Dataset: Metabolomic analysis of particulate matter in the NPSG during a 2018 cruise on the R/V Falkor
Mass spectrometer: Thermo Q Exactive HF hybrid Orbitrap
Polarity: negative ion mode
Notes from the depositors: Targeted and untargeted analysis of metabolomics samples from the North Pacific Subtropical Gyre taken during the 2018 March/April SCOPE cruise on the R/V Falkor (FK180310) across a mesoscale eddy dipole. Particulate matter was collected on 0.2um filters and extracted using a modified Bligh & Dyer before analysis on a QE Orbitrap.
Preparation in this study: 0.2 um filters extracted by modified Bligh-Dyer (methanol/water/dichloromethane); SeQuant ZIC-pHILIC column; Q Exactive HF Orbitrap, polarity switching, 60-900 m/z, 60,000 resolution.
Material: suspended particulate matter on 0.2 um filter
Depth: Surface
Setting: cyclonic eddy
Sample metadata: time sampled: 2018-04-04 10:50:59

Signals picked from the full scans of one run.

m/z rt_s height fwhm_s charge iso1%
90.009 614 2.5e5 4 - -
124.051 614 1.9e5 9 - -
116.024 614 1.7e5 9 - -
95.024 614 1.7e5 7 - -
108.019 614 1.4e5 9 - -
121.040 614 1.3e5 15 - -
96.008 614 8.9e4 12 - -
72.008 614 8.6e4 5 - -
199.134 614 7.5e4 10 - -
243.124 615 1.6e5 44 - -
237.124 616 1.2e5 29 - -
346.872 617 4.9e5 101 - -
166.054 617 1.9e5 51 - -
97.065 617 1.6e5 57 - -
153.019 617 1.1e5 49 - -
174.048 617 1.0e5 29 - -
87.008 618 5.3e5 90 - -
61.002 618 2.4e5 8 - -
273.098 618 1.1e5 42 - -
117.003 618 9.2e4 20 - -
127.075 618 7.5e4 10 - -
158.008 619 9.5e4 21 - -
61.004 620 1.3e5 7 - -
129.055 621 3.7e5 131 - -
82.029 621 2.7e5 4 - -
113.023 621 9.4e4 26 - -
68.013 622 3.1e5 6 - -
140.918 624 8.6e4 11 - -
348.870 625 4.6e5 90 - -
64.000 625 1.1e5 19 - -
117.055 625 8.0e4 33 - -
60.869 626 4.2e5 16 - -
256.236 626 2.8e5 63 - -
156.000 626 1.9e5 146 - -
149.962 626 8.3e4 5 - -
175.061 626 3.7e5 85 - -
155.071 626 1.3e5 10 - -
174.889 626 1.1e5 7 - -
263.114 626 9.6e4 5 - -
275.114 626 9.4e4 7 - -
97.972 626 8.4e4 18 - -
142.916 626 7.3e4 12 - -
61.036 627 1.8e5 34 - -
227.353 627 1.6e5 39 - -
127.039 628 3.0e5 44 - -
125.899 628 2.4e5 39 - -
122.035 628 2.1e5 8 - -
116.019 629 9.7e4 44 - -
74.024 630 2.0e5 20 - -
168.004 630 1.0e5 33 - -
143.034 630 8.2e4 17 - -
61.027 631 2.0e5 29 - -
124.051 631 1.3e5 13 - -
135.944 631 9.6e4 69 - -
237.124 631 9.0e4 6 - -
120.056 632 3.7e5 4 - -
85.028 632 3.4e5 103 - -
130.040 632 3.3e5 6 - -
134.035 632 3.1e5 4 - -
133.051 632 2.5e5 7 - -
213.149 632 1.8e5 89 - -
60.974 632 1.7e5 8 - -
186.078 632 1.6e5 13 - -
147.067 632 1.6e5 7 - -
61.998 632 1.4e5 13 - -
93.008 632 1.4e5 7 - -
149.046 632 1.3e5 12 - -
207.953 632 8.7e4 5 - -
227.356 633 1.5e5 12 - -
195.030 633 8.7e4 5 - -
174.940 634 9.7e4 13 - -
140.918 634 8.9e4 10 - -
60.974 636 1.4e5 29 - -
346.056 636 1.2e5 34 - -
60.869 637 4.9e5 5 - -
277.130 637 2.6e5 94 - -
80.011 637 1.1e5 33 - -
76.969 638 5.8e5 126 - -
60.957 638 2.3e5 26 - -
87.044 639 3.3e5 114 - -
154.947 639 1.3e5 69 - -
184.007 639 1.1e5 32 - -
83.993 639 1.1e5 9 - -
127.896 639 1.0e5 63 - -
95.979 640 2.7e5 98 - -
352.045 641 1.1e5 11 - -
214.071 642 3.4e5 156 - -
172.957 642 2.9e5 72 - -
96.976 642 1.9e5 60 - -
227.354 642 1.7e5 11 - -
118.040 643 5.0e5 5 - -
134.035 643 4.7e5 5 - -
148.051 643 4.6e5 5 - -
92.024 643 4.4e5 13 - -
136.051 643 4.2e5 5 - -
121.051 643 4.2e5 9 - -
171.067 643 4.2e5 12 - -
163.062 643 4.1e5 4 - -
130.040 643 3.9e5 12 - -
122.035 643 3.9e5 7 - -
